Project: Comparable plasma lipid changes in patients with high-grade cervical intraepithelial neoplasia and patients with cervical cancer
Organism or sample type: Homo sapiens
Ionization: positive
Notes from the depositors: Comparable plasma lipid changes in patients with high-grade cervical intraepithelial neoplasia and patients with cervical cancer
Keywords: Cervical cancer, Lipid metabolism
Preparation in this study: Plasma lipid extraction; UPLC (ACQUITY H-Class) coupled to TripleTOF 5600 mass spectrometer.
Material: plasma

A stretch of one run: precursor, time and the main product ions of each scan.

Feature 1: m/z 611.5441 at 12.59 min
313.2695,14; 314.2781,14;
356.0662,11; 576.4916,21;
576.5085,21; 576.5153,28;
611.5397,100; 611.5502,71

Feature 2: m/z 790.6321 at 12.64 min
790.4749,29; 790.4868,49;
790.4947,39; 790.5066,34;
790.5225,39; 790.5384,24;
790.5543,39; 790.5702,35;
790.5861,65; 790.5980,100;
790.6099,75; 790.6258,68;
790.6337,68; 790.6536,34

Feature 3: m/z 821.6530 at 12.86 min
763.5692,19; 763.5887,38;
763.5965,42; 763.6043,66;
763.6121,47; 763.6316,23;
821.6425,100; 821.6546,76

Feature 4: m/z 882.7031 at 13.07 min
824.6237,44; 824.6359,100;
824.6522,60; 824.6603,60;
824.6684,49; 824.6805,36;
882.6937,87; 882.7021,73;
882.7105,96

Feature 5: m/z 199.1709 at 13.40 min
69.0746,11; 98.9756,28;
98.9785,17; 111.1143,11;
157.0948,22; 157.9761,17;
158.0063,45; 158.0116,100;
158.0152,50; 199.1669,28;
199.1709,28

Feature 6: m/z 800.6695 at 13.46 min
184.0613,3; 800.6606,100

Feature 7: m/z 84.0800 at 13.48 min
84.0411,4; 84.0566,9;
84.0800,82; 84.0825,100

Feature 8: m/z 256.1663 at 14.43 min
89.0566,14; 127.0860,19;
127.0940,9; 133.0835,9;
239.1425,47; 239.1468,100;
239.1534,52; 256.1650,33

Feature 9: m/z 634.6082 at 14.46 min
614.6926,11; 616.5751,21;
616.5821,63; 616.5891,53;
616.5961,64; 616.6067,90;
616.6207,63; 634.6082,96;
634.6152,100

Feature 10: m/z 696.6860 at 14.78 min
59.0687,6; 60.0697,4;
399.3488,4; 638.4827,4;
696.6810,100; 696.6922,87

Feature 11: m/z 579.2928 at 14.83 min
301.1280,20; 301.1353,100;
301.1427,85; 301.1501,35;
579.2864,45; 579.2932,60

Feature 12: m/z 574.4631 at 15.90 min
59.0602,11; 59.0646,11;
59.0711,15; 574.4584,100;
574.4652,96

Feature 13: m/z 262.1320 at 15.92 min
57.0814,4; 58.0763,4;
104.9994,4; 119.0510,4;
124.9796,4; 134.0175,4;
145.9368,4; 158.0847,4;
161.1137,4; 185.1058,4;
203.0280,4; 203.0441,4;
205.0988,4; 209.1840,4;
219.9892,4; 220.1023,4;
220.9731,4; 262.1308,100

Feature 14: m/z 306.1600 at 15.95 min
55.0597,5; 59.0624,5;
220.8872,5; 220.9019,5;
221.0216,5; 222.0184,5;
223.0638,5; 246.0237,5;
247.1552,5; 248.0222,5;
306.1610,100

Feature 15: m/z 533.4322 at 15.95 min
144.0179,11; 329.2251,17;
330.2077,11; 516.3942,28;
516.4006,28; 516.4135,100;
516.4231,55; 533.4271,45;
533.4368,61

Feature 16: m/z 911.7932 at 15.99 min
911.6453,12; 911.7349,32;
911.7477,28; 911.7562,20;
911.7690,40; 911.7775,72;
911.7903,85; 911.8116,100;
911.8245,56; 911.8415,24;
911.8586,12; 911.8842,12;
912.1231,4; 912.1957,4;
912.2597,4

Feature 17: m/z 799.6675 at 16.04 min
409.1576,10; 799.6658,100;
799.6778,90

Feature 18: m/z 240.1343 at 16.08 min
127.0857,15; 134.0891,10;
156.0304,10; 180.0219,10;
180.9709,20; 198.0876,10;
240.1350,100

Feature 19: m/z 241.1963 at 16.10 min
139.9951,18; 163.9973,36;
180.9784,18; 181.0202,64;
181.0240,100; 181.9758,18;
182.9912,27; 241.1936,59;
241.1980,45

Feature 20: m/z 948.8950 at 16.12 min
948.6749,19; 948.6879,23;
948.7010,42; 948.7097,19;
948.7228,33; 948.7445,19;
948.8272,23; 948.8446,33;
948.8533,29; 948.8620,54;
948.8751,64; 948.8925,100;
948.9012,63; 948.9142,91;
948.9230,39; 948.9360,19;
949.0448,9; 949.1797,9

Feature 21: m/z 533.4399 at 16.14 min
59.0633,11; 143.0171,11;
329.2064,11; 330.2120,22;
515.4110,11; 516.4026,39;
516.4091,100; 516.4155,61;
516.4219,55; 516.4283,39;
533.4357,67; 533.4422,67

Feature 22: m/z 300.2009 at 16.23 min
59.0666,8; 89.0604,8;
133.0849,8; 177.1144,20;
283.1608,16; 283.1679,40;
283.1727,100; 283.1822,52;
283.1893,20; 283.2036,12;
283.2749,4; 300.2022,56

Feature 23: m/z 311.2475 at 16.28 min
59.0667,27; 161.0993,27;
279.2255,46; 279.2326,46;
311.2496,100

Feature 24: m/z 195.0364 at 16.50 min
89.0602,100; 116.9723,49;
133.0830,49; 133.0895,76;
163.0775,49; 177.0915,49;
178.1536,24; 180.1601,24;
186.2104,24; 195.0388,100

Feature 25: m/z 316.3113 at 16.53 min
299.1578,11; 299.2800,39;
299.2874,28; 299.2971,45;
299.3020,50; 316.3102,33;
316.3152,100

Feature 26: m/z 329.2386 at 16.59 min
98.9839,25; 174.9884,33;
174.9921,67; 176.9864,33;
250.9966,29; 252.9906,29;
252.9995,37; 329.2373,100

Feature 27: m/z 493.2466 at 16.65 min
102.1265,21; 435.2597,67;
435.2656,87; 435.2744,100;
435.2862,37; 493.2401,33;
493.2526,63

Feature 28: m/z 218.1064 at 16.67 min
59.0644,14; 98.9713,18;
98.9783,18; 158.0062,41;
158.0098,100; 158.0151,64;
159.0148,14; 218.1026,36;
218.1089,50

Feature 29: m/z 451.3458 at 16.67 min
59.0622,50; 60.0741,16;
451.3466,100

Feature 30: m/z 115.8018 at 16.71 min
72.0824,5; 74.0983,100

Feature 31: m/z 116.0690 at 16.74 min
72.0809,5; 72.0869,4;
74.0993,100

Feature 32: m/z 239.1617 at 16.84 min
137.9978,28; 138.0012,39;
161.9986,16; 179.0278,100;
180.9936,28; 181.0012,12

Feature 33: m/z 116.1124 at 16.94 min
72.0809,5; 74.0980,100

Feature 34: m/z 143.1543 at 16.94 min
55.0552,8; 59.0654,15;
84.0798,15; 84.0837,31;
101.1052,38; 114.9823,15;
143.1541,100

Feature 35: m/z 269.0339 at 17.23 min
104.9905,50; 171.1171,24;
186.9789,24; 186.9905,62;
186.9944,100; 251.9627,50;
269.0338,50

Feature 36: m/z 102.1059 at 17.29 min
58.0676,18; 60.0469,100;
60.0830,78; 74.0982,40;
74.1006,40

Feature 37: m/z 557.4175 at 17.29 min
557.1141,7; 557.1608,10;
557.1975,10; 557.2342,10;
557.2709,14; 557.3276,17;
557.3743,20; 557.3910,27;
557.3976,27; 557.4110,66;
557.4243,48; 557.4343,52;
557.4410,100; 557.4543,34;
557.9081,14

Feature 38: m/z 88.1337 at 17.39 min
88.1108,32; 88.1121,78;
88.1135,100; 88.1148,46;
88.1161,15

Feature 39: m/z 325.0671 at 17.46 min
88.1108,7; 325.0695,100

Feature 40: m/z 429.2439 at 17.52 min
59.0599,17; 429.2436,100

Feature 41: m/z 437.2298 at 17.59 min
377.1245,16; 377.1601,8;
377.1876,12; 379.2043,16;
437.2285,100

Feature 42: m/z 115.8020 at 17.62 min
72.0834,5; 74.0981,100

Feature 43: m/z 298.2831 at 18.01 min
112.1219,11; 136.1208,11;
150.1362,11; 178.1653,11;
248.2401,33; 266.2461,22;
266.2576,22; 298.2788,72;
298.2861,100

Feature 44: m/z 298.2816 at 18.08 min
59.0689,5; 149.1321,9;
164.9218,9; 197.0909,9;
248.2491,29; 265.2581,5;
266.2463,5; 266.2532,24;
266.2578,29; 266.2947,5;
268.1447,5; 298.2815,100

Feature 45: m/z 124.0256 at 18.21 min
80.0536,16; 81.0694,16;
82.9979,51; 83.0017,51;
83.0597,33; 83.0674,33;
111.0042,16; 124.0242,100

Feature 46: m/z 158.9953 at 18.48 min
97.0078,8; 98.9700,28;
98.9742,100; 98.9784,56;
158.9971,20

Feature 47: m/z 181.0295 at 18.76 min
98.9758,100; 98.9800,55;
139.9989,90; 140.0089,35;
181.0264,35

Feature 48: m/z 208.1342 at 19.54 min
149.0566,16; 166.0945,11;
166.1291,27; 208.1314,100

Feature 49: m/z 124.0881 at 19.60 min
54.0410,5; 80.0396,5;
82.0556,5; 82.0684,5;
82.9951,21; 82.9977,21;
83.0003,16; 83.0029,26;
83.0054,10; 83.0235,5;
83.0595,10; 83.0647,10;
96.0693,5; 110.9995,5;
124.0854,100; 124.0885,53
